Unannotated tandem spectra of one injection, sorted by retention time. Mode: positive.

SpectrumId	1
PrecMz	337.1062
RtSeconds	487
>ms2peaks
130.9806,9
190.9666,11
220.9013,9
240.8776,11
246.9729,7
258.8678,9
295.9136,8
308.9107,11
312.9110,9
314.0699,10
330.3857,13
330.9161,8
332.2290,12
337.1047,100
$$$$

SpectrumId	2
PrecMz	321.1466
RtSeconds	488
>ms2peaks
98.9816,8
227.9462,7
232.9348,17
253.0781,7
267.9874,9
278.9208,7
281.0771,8
296.9150,11
298.9111,9
300.9812,7
305.9044,10
307.6779,10
319.2355,11
321.1476,100
$$$$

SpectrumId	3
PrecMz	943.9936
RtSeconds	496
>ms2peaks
320.9877,13
658.7805,11
701.7123,12
713.8757,14
715.5966,25
752.1470,18
785.6831,12
788.6801,15
792.3394,13
806.0366,11
808.6572,12
854.5872,11
872.0277,13
943.9885,100
$$$$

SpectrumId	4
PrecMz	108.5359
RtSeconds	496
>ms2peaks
87.0043,20
95.0126,10
98.0139,32
98.5117,100
$$$$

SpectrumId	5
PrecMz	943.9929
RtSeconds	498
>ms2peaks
444.4813,14
444.8965,19
480.1840,14
511.3253,15
576.4605,14
598.2434,14
639.7159,12
653.1885,13
769.0053,12
772.9373,13
800.1118,17
813.1125,13
814.8679,14
943.9904,100
$$$$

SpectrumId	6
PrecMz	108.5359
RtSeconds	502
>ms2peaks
87.0029,16
96.0091,17
98.5119,100
99.5139,6
99.5326,7
$$$$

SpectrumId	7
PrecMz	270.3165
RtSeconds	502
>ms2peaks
76.9711,6
105.0324,6
178.0285,11
187.1063,8
212.9195,6
222.1512,6
223.8956,6
230.0830,6
242.9376,6
249.1452,7
255.9463,8
260.0566,6
264.9185,5
270.3171,100
$$$$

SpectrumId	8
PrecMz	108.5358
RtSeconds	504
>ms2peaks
95.0299,40
96.0093,84
98.0129,100
104.0343,69
$$$$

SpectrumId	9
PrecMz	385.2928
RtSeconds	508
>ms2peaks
105.0669,8
126.0300,8
198.9385,7
232.8553,6
304.8402,7
321.9087,13
327.8863,13
331.0797,6
335.6820,9
337.3950,8
346.1192,7
351.8799,10
379.0692,9
385.2961,100
$$$$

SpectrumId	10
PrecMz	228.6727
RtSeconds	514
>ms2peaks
154.1126,53
159.0346,13
163.9357,16
171.0901,17
173.0645,12
177.1526,13
184.0501,13
185.1136,13
187.0414,15
193.1282,39
207.1400,100
211.0822,12
213.0558,29
214.0611,23
$$$$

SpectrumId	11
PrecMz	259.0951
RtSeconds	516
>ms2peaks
128.9833,7
133.0611,8
156.1369,9
201.9517,9
205.0471,10
217.0491,13
218.0528,7
229.0478,16
231.9222,8
246.9405,8
252.9530,28
254.9434,20
254.9817,9
259.0972,100
$$$$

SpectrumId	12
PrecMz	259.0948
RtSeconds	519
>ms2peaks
98.9768,11
161.0585,11
198.1094,11
202.0339,12
205.0435,11
214.0590,11
217.0458,17
226.0664,10
229.0470,23
234.9409,17
243.9925,14
252.9479,19
253.9129,12
259.0980,100
$$$$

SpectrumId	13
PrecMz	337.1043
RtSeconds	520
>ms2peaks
105.0286,6
111.1136,5
219.0745,7
270.9203,8
270.9698,6
280.2574,10
294.9173,5
301.8354,8
303.9145,8
308.9036,20
309.9074,6
315.9015,8
328.3351,6
337.1021,100
$$$$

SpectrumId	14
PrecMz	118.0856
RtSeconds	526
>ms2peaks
104.0376,6
118.0853,100
$$$$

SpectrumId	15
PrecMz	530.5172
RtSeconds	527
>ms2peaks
178.1120,56
180.9282,68
367.8698,64
369.3349,60
389.3638,56
390.8647,54
419.8336,50
427.3329,68
451.0309,66
472.8120,62
487.9172,56
496.9114,52
528.0027,62
528.4409,100
$$$$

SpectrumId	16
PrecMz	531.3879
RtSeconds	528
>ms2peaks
145.0056,4
240.8468,6
270.9197,6
335.9133,5
361.2134,8
386.4727,4
444.7419,5
456.3487,4
486.8416,4
487.8184,5
504.6572,4
511.0256,8
524.8421,5
531.3865,100
$$$$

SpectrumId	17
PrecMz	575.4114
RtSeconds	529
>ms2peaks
89.0595,13
242.9679,11
307.9974,11
390.0337,12
401.7836,11
408.7624,11
414.9750,14
419.8335,13
424.3405,11
445.8770,11
512.3094,16
553.3630,11
573.3034,12
575.4115,100
$$$$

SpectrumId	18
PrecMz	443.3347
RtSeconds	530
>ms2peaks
85.1009,5
99.9815,6
155.0098,6
177.1128,5
274.0814,7
343.3177,6
375.8752,5
378.3318,5
395.2307,6
402.8309,7
403.1866,47
404.1879,13
407.1180,5
443.3314,100
$$$$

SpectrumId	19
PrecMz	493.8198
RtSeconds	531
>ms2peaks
268.1598,4
272.8487,4
302.6936,5
366.7441,4
387.3300,4
414.3414,4
426.2400,4
446.8384,4
447.8842,4
479.8245,7
480.3262,4
480.8259,4
485.8222,4
493.8226,100
$$$$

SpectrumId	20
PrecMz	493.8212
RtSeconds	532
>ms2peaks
227.1985,3
250.1607,3
288.1788,4
322.2079,4
339.2272,3
360.3714,3
399.7665,3
400.7576,4
407.1514,3
411.1855,3
452.5292,3
479.8230,5
486.8176,3
493.8194,100
$$$$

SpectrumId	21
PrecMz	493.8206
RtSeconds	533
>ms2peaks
133.0162,8
147.0796,10
240.9957,12
299.8764,9
358.8321,10
364.8594,12
419.2798,9
423.1458,9
446.8585,12
450.1694,9
456.7777,10
463.8253,10
484.8297,12
493.8185,100
$$$$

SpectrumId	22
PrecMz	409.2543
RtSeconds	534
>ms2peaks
89.0661,15
117.9959,12
121.0496,13
129.0614,12
205.1948,10
232.9303,17
245.0741,13
263.0986,15
314.8830,12
325.9108,17
368.3654,13
371.8580,12
407.3484,10
409.2500,100
$$$$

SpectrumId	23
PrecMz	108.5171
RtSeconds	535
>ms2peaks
86.9944,49
90.9485,45
96.0100,72
98.0143,100
99.0111,79
$$$$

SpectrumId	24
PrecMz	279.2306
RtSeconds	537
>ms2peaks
95.0896,13
109.0983,21
123.0886,15
150.1258,11
156.8906,11
191.9770,14
193.9491,11
197.1421,13
198.9597,13
223.1731,13
231.9344,23
245.0692,11
248.1182,14
279.2325,100
$$$$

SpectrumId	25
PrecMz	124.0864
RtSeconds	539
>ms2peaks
82.0679,3
96.0591,4
99.9485,3
102.9473,3
107.0585,4
109.0386,6
115.9622,5
124.0867,100
$$$$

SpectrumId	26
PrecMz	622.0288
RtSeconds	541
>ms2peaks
236.1649,11
328.8116,14
359.8289,12
419.7923,11
433.8143,14
448.3464,12
459.8390,14
488.7094,11
488.8417,18
494.5218,12
523.7476,11
543.0154,11
573.8037,13
622.0297,100
$$$$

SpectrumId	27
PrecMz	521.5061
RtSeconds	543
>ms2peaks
311.9568,13
331.9162,11
373.0853,15
388.8875,15
400.8500,11
410.4038,15
432.9174,13
434.1714,14
454.7995,12
470.7711,13
474.1689,13
495.0244,11
498.4920,26
507.4942,100
$$$$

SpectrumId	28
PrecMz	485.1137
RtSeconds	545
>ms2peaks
177.0369,5
195.1556,5
269.0154,4
319.1140,4
322.8125,4
339.2880,9
352.7903,5
357.8542,6
377.3217,4
384.8661,4
430.4290,7
446.8740,8
454.8052,4
485.1124,100
$$$$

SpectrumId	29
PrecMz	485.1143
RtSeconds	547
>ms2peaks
89.0417,5
148.9831,4
223.0965,5
225.0621,5
268.9766,5
270.7908,4
288.9120,4
339.2944,8
364.8309,5
371.8395,4
387.8539,5
422.2775,6
426.3748,5
485.1121,100
$$$$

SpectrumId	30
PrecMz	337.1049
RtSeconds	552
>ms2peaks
208.9300,14
232.0018,10
260.9925,11
286.8878,11
288.8840,11
290.8770,14
290.8991,10
304.6694,10
315.8291,8
321.3886,8
327.8975,9
330.9099,11
335.2481,16
337.1034,100
$$$$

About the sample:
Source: Citrus sinensis
MS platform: maXis 4G
Preparation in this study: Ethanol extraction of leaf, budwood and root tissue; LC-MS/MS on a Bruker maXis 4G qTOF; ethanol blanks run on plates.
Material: Budwood
Extract: ethanol
Strain: Hamlin scion
Study: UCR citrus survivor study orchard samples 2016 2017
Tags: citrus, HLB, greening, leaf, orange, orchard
